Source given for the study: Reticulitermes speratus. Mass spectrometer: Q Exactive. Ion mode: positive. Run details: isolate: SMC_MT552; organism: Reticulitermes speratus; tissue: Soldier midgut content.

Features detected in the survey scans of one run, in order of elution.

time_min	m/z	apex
33.88	718.575	8.1e4
33.88	297.083	2.2e4
33.92	705.554	1.0e5
33.92	778.559	4.3e4
33.92	653.415	3.1e4
33.92	251.000	3.0e4
33.92	305.242	2.7e4
33.92	306.263	2.5e4
33.92	237.112	2.4e4
33.92	687.543	2.3e4
33.95	1507.056	1.3e5
33.95	901.515	1.1e5
33.95	474.136	1.0e5
33.95	855.507	9.2e4
33.95	436.179	9.1e4
33.95	880.421	8.8e4
33.95	923.497	8.6e4
33.95	886.436	6.8e4
33.95	900.447	6.7e4
33.95	870.464	6.7e4
33.95	882.422	6.6e4
33.95	932.434	6.1e4
33.95	533.843	6.1e4
33.95	260.153	6.0e4
33.95	709.525	5.5e4
33.95	520.333	5.3e4
33.95	551.407	4.5e4
33.95	517.425	4.5e4
33.95	830.515	4.5e4
33.95	862.487	4.3e4
33.95	879.421	4.0e4
33.95	861.430	4.0e4
33.95	391.248	3.8e4
33.95	411.251	3.7e4
33.95	571.280	3.6e4
33.95	926.416	3.5e4
33.95	609.389	2.9e4
33.95	241.122	2.8e4
33.95	794.326	2.1e4
33.99	679.335	1.2e5
33.99	742.483	1.2e5
33.99	880.492	7.9e4
33.99	697.228	7.3e4
33.99	939.469	7.2e4
33.99	515.180	7.0e4
33.99	896.466	5.7e4
33.99	863.449	5.4e4
33.99	858.508	5.3e4
33.99	681.254	5.3e4
33.99	817.401	5.0e4
33.99	878.459	4.6e4
33.99	295.149	4.4e4
33.99	332.279	4.1e4
33.99	251.128	3.8e4
33.99	884.473	3.5e4
33.99	477.224	3.3e4
33.99	948.407	3.3e4
33.99	725.498	3.2e4
33.99	404.188	3.2e4
33.99	475.131	2.9e4
33.99	243.043	2.4e4
33.99	255.232	2.3e4
33.99	328.284	2.2e4
34.03	774.253	1.2e5
34.03	769.560	8.8e4
34.03	558.486	8.1e4
34.03	335.222	2.7e4
34.06	265.138	6.0e4
34.06	911.564	5.6e4
34.06	927.536	4.9e4
34.06	567.438	3.9e4
34.06	782.558	3.8e4
34.06	776.253	3.2e4
34.10	776.545	5.5e4
34.10	256.263	2.3e4
34.14	304.230	5.3e4
34.14	766.581	3.9e4
34.14	333.974	3.0e4
34.14	484.452	2.3e4
34.14	254.881	2.2e4
34.17	872.545	2.9e4
34.17	293.884	2.6e4
34.17	245.175	2.3e4
34.21	674.512	4.2e4
34.21	604.552	3.1e4
34.21	834.240	2.7e4
34.21	755.541	2.4e4
34.21	610.510	2.4e4
34.21	249.155	2.3e4
34.21	373.901	2.1e4
34.24	726.588	3.6e4
34.24	894.609	3.5e4
34.24	304.263	2.9e4
34.24	361.913	2.3e4
34.24	294.867	2.3e4
34.24	777.548	2.2e4
34.28	693.531	7.8e4
34.28	708.578	6.6e4
34.28	748.570	5.9e4
34.28	661.564	4.1e4
34.28	252.882	3.6e4
34.28	709.505	3.5e4
34.28	848.557	3.5e4
34.28	533.843	3.2e4
34.31	832.583	5.0e4
34.31	485.493	3.4e4
34.31	811.543	2.5e4
34.31	441.298	2.2e4
34.34	887.539	1.1e5
34.34	414.173	6.7e4
34.34	893.550	4.5e4
34.34	589.555	4.5e4
34.34	882.607	4.2e4
34.34	919.561	3.8e4
34.34	357.927	2.5e4
34.34	263.237	2.1e4
34.38	684.542	2.9e4
34.38	452.322	2.8e4
34.38	377.018	2.7e4
34.38	354.115	2.7e4
34.38	304.271	2.4e4
34.38	606.523	2.2e4
34.38	310.841	2.2e4
34.38	800.608	2.1e4
34.38	804.494	2.1e4
34.41	539.524	5.5e4
34.41	472.436	3.3e4
34.41	359.994	2.9e4
34.41	251.185	2.9e4
34.41	237.164	2.2e4
34.41	447.230	2.1e4
34.44	768.495	1.3e5
34.44	756.553	8.3e4
34.44	772.527	6.5e4
34.44	576.476	4.6e4
34.44	330.966	3.6e4
34.44	774.502	3.0e4
34.44	287.089	2.7e4
34.44	290.913	2.5e4
34.44	345.018	2.5e4
34.44	366.866	2.5e4
34.44	345.939	2.2e4
34.48	568.530	9.2e4
34.48	704.568	4.2e4
34.48	258.899	3.0e4
34.48	345.131	2.4e4
34.51	768.590	6.2e4
34.51	606.486	4.3e4
34.51	590.512	4.3e4
34.51	307.256	2.5e4
34.55	676.528	6.0e4
34.58	393.066	1.2e5
34.58	609.507	6.4e4
34.58	321.247	4.0e4
34.58	696.550	3.0e4
34.58	297.082	2.2e4
34.61	692.523	8.9e4
34.61	311.930	6.3e4
34.61	625.480	5.1e4
34.61	556.494	4.7e4
34.61	925.517	4.7e4
34.61	577.423	4.6e4
34.61	330.008	3.3e4
34.61	304.191	3.0e4
34.61	327.904	2.9e4
34.65	903.535	1.2e5
34.65	912.525	1.1e5
34.65	605.552	8.3e4
34.65	830.526	5.6e4
34.65	604.552	4.6e4
34.65	719.572	4.5e4
34.65	658.510	3.8e4
34.65	306.263	3.5e4
34.65	226.159	3.4e4
34.65	243.043	3.4e4
34.65	328.011	2.9e4
34.65	318.227	2.8e4
34.65	285.206	2.6e4
34.65	336.844	2.4e4
34.69	865.581	1.2e5
34.69	840.525	1.1e5
34.69	859.512	1.1e5
34.69	485.493	8.1e4
34.69	876.556	8.1e4
34.69	864.510	7.7e4
34.69	855.534	6.7e4
34.69	902.518	6.3e4
34.69	842.528	5.4e4
34.69	980.511	5.4e4
34.69	349.997	4.8e4
34.69	872.543	4.7e4
34.69	988.552	3.5e4
34.69	220.880	3.2e4
34.69	409.204	3.1e4
34.72	880.540	1.3e5
34.72	760.493	1.1e5
34.72	856.500	8.5e4
34.72	241.204	5.8e4
34.72	927.497	5.5e4
34.72	237.112	3.6e4
34.72	305.215	2.2e4
34.72	372.101	2.1e4
34.76	728.604	6.7e4
34.76	896.509	6.1e4
34.76	342.264	4.5e4
34.76	761.222	3.5e4
34.79	753.524	8.3e4
34.79	550.218	5.7e4
34.79	276.217	4.2e4
34.79	335.222	3.5e4
34.79	394.353	3.3e4
34.79	372.883	2.6e4
34.79	227.200	2.4e4
34.83	700.528	1.0e5
34.83	360.991	7.1e4
34.83	318.907	2.3e4
34.86	772.524	1.1e5
34.86	531.441	4.4e4
34.94	786.720	1.3e5
34.94	692.524	1.1e5
34.94	533.341	1.1e5
34.94	792.567	1.0e5
34.94	430.244	1.0e5
34.94	379.249	7.6e4
34.94	445.408	7.6e4
34.94	860.523	6.2e4
34.94	681.255	5.4e4
34.97	477.756	1.2e5
34.97	279.093	9.5e4
34.97	703.576	9.3e4
34.97	401.262	8.5e4
34.97	407.425	8.1e4
34.97	526.432	7.6e4
34.97	854.579	6.7e4
34.97	251.200	6.3e4
34.97	438.379	5.1e4
35.00	711.520	1.3e5
35.00	911.533	1.1e5
35.00	843.536	1.0e5
35.00	868.543	9.7e4
35.00	922.526	9.2e4
35.00	289.228	7.6e4
35.00	499.205	6.0e4
35.00	332.279	4.5e4
35.00	318.153	4.4e4
35.04	756.553	1.3e5
35.04	902.571	8.3e4
35.04	555.354	7.7e4
35.04	357.300	5.6e4
35.04	260.153	5.2e4
35.04	260.194	4.3e4
35.08	423.275	1.1e5
35.08	512.330	3.6e4
35.12	702.540	1.1e5
35.12	748.526	1.1e5
35.12	696.652	9.8e4
35.12	728.605	8.7e4
35.12	764.502	7.8e4
35.12	562.519	7.0e4
35.12	675.572	6.5e4
35.12	761.222	5.6e4
35.12	712.525	5.5e4
35.12	330.966	2.4e4
35.16	490.426	8.9e4
35.16	458.162	7.5e4
35.16	304.895	7.2e4
35.16	414.269	4.9e4
35.16	531.442	4.5e4
35.16	241.216	2.5e4
35.16	222.170	2.4e4
35.20	582.509	1.3e5
35.20	832.583	1.2e5
35.20	603.439	1.2e5
35.20	794.450	1.1e5
35.20	818.461	1.0e5
35.20	846.661	8.1e4
35.20	774.461	7.2e4
35.20	570.459	4.4e4
35.20	339.131	3.6e4
35.20	659.273	3.2e4
35.20	364.986	3.1e4
35.24	661.438	1.1e5
35.24	824.474	1.0e5
35.24	840.448	9.2e4
35.24	576.499	9.2e4
35.24	662.442	8.1e4
35.24	817.459	7.8e4
35.24	597.429	7.5e4
35.24	758.607	6.3e4
35.24	899.494	6.2e4
35.24	688.530	5.8e4
35.24	696.438	3.7e4
35.24	465.334	3.3e4
35.27	908.622	6.4e4
35.27	320.869	4.2e4
35.27	685.564	4.1e4
35.27	712.290	3.8e4
35.27	304.176	3.0e4
35.30	813.561	1.2e5
35.30	767.602	7.4e4
35.30	252.882	3.5e4
35.30	242.035	3.4e4
35.34	534.488	9.2e4
35.34	285.969	3.4e4
35.34	239.128	2.6e4
35.37	632.527	1.3e5
35.37	414.173	6.5e4
35.41	946.682	1.2e5
35.41	499.509	5.5e4
35.41	539.163	4.7e4
35.41	357.236	4.3e4
35.41	252.123	2.8e4
35.45	355.106	1.3e5
35.45	474.136	1.1e5
35.45	777.541	1.1e5
35.45	872.481	1.0e5
35.45	686.557	9.0e4
35.45	734.625	8.2e4
35.45	864.502	6.6e4
35.45	570.510	5.0e4
35.45	520.333	4.1e4
35.49	722.978	1.2e5
35.49	1165.272	1.1e5
35.49	1155.282	1.1e5
35.49	776.539	1.1e5
35.49	679.336	1.1e5
35.49	744.341	1.0e5
35.49	707.488	9.9e4
35.49	848.479	9.8e4
35.49	796.525	9.6e4
35.49	941.484	9.3e4
35.49	860.522	8.5e4
35.49	884.435	8.1e4
35.49	785.054	7.9e4
35.49	494.250	6.8e4
35.49	1177.777	6.0e4
35.49	251.128	5.2e4
35.49	703.576	5.2e4
35.49	276.217	5.1e4
35.49	225.102	5.0e4
35.49	411.251	3.8e4
35.49	297.082	3.3e4
35.49	251.164	3.0e4
35.49	224.128	2.6e4
35.52	541.269	1.2e5
35.52	856.506	1.0e5
35.52	515.179	1.0e5
35.52	903.529	9.2e4
35.52	798.471	9.1e4
35.52	433.214	8.7e4
35.52	934.451	7.6e4
35.52	874.576	7.2e4
35.52	1588.016	6.6e4
35.52	253.180	6.2e4
35.52	630.459	6.1e4
35.52	533.843	5.7e4
35.52	282.279	4.7e4
35.52	477.224	4.4e4
35.56	697.229	9.7e4
35.56	817.399	8.0e4
35.56	832.530	7.8e4
35.56	391.754	6.9e4
35.56	880.478	6.7e4
35.56	865.464	6.4e4
35.56	609.389	6.0e4
35.56	562.518	5.5e4
35.56	818.477	5.0e4
35.56	436.342	4.7e4
35.59	925.514	1.2e5
35.59	942.489	8.8e4
35.59	265.138	6.1e4
35.59	882.506	5.6e4
35.59	888.450	4.2e4
35.59	902.465	4.1e4
35.59	256.263	2.9e4
35.63	722.629	1.0e5
35.63	641.422	9.8e4
35.63	706.539	9.0e4
35.63	660.543	5.1e4
35.63	785.590	3.3e4
35.63	579.439	3.0e4
35.67	608.526	1.3e5
35.67	629.455	1.2e5
35.67	564.535	8.3e4
35.67	590.492	8.3e4
35.67	304.266	6.3e4
35.67	726.544	4.3e4
35.67	613.480	4.2e4
35.71	574.519	8.5e4
35.71	614.484	6.3e4
35.71	534.524	4.8e4
35.71	591.439	3.6e4
35.71	359.994	3.6e4
35.71	331.974	3.0e4
35.75	752.559	1.2e5
35.75	849.274	4.8e4
35.75	337.196	2.6e4
35.75	676.298	2.2e4
35.78	687.583	9.8e4
35.78	679.471	8.7e4
